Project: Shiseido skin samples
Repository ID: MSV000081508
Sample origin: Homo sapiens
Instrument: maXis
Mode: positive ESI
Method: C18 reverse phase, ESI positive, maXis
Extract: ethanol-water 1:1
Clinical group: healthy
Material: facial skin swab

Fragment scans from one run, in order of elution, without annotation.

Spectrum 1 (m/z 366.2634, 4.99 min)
x 321.122, h 100
x 243.874, h 70
x 329.381, h 62
x 259.156, h 52
x 251.080, h 49
x 345.364, h 48
x 304.860, h 47
x 346.393, h 46
x 357.010, h 44
x 174.095, h 43

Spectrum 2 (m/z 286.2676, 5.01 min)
x 201.054, h 100
x 268.272, h 38
x 250.125, h 33
x 276.148, h 30
x 255.104, h 28
x 275.901, h 27
x 173.055, h 21
x 202.047, h 21
x 231.053, h 20
x 248.938, h 20

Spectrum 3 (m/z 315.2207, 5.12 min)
x 240.194, h 100
x 183.174, h 20
x 241.200, h 16
x 212.199, h 13
x 133.061, h 13
x 315.224, h 5
x 76.040, h 3

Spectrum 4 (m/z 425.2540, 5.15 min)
x 117.090, h 100
x 423.255, h 52
x 238.144, h 43
x 147.099, h 42
x 245.159, h 42
x 161.117, h 40
x 103.078, h 38
x 422.757, h 38
x 131.108, h 34
x 133.089, h 34

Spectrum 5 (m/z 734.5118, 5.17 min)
x 734.523, h 100
x 117.089, h 16
x 161.115, h 15
x 103.075, h 11
x 131.105, h 11
x 147.100, h 11
x 437.182, h 9
x 133.085, h 4
x 205.141, h 4
x 545.292, h 4

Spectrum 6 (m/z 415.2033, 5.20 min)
x 119.086, h 100
x 120.088, h 12
x 135.078, h 8
x 281.138, h 7
x 191.131, h 7
x 282.132, h 5
x 413.226, h 5
x 117.073, h 5
x 413.271, h 5
x 107.085, h 4

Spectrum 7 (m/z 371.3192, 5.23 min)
x 268.262, h 100
x 269.265, h 16
x 371.324, h 14

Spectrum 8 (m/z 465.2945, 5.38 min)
x 103.075, h 100
x 117.092, h 78
x 133.085, h 49
x 147.101, h 42
x 89.060, h 42
x 177.111, h 39
x 131.107, h 25
x 161.116, h 22
x 235.153, h 21
x 191.126, h 20

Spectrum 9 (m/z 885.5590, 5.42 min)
x 882.630, h 100
x 881.629, h 90
x 815.527, h 67
x 700.915, h 66
x 296.150, h 65
x 802.931, h 62
x 282.280, h 54
x 478.037, h 51
x 587.332, h 48
x 883.621, h 48

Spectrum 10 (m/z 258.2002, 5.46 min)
x 95.085, h 100
x 258.203, h 94
x 76.041, h 69
x 109.099, h 63
x 183.167, h 57
x 239.000, h 53
x 234.981, h 45
x 236.019, h 36
x 189.113, h 35
x 252.958, h 30

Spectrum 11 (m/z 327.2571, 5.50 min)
x 226.217, h 100
x 308.907, h 50
x 259.908, h 21
x 227.214, h 19
x 246.977, h 18
x 157.082, h 18
x 309.167, h 16
x 280.344, h 15
x 167.026, h 15
x 237.213, h 14

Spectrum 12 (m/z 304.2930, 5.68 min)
x 212.236, h 100
x 91.055, h 65
x 213.243, h 46
x 263.926, h 17
x 214.239, h 15
x 250.912, h 15
x 270.876, h 14
x 219.871, h 12
x 215.043, h 12
x 211.145, h 12
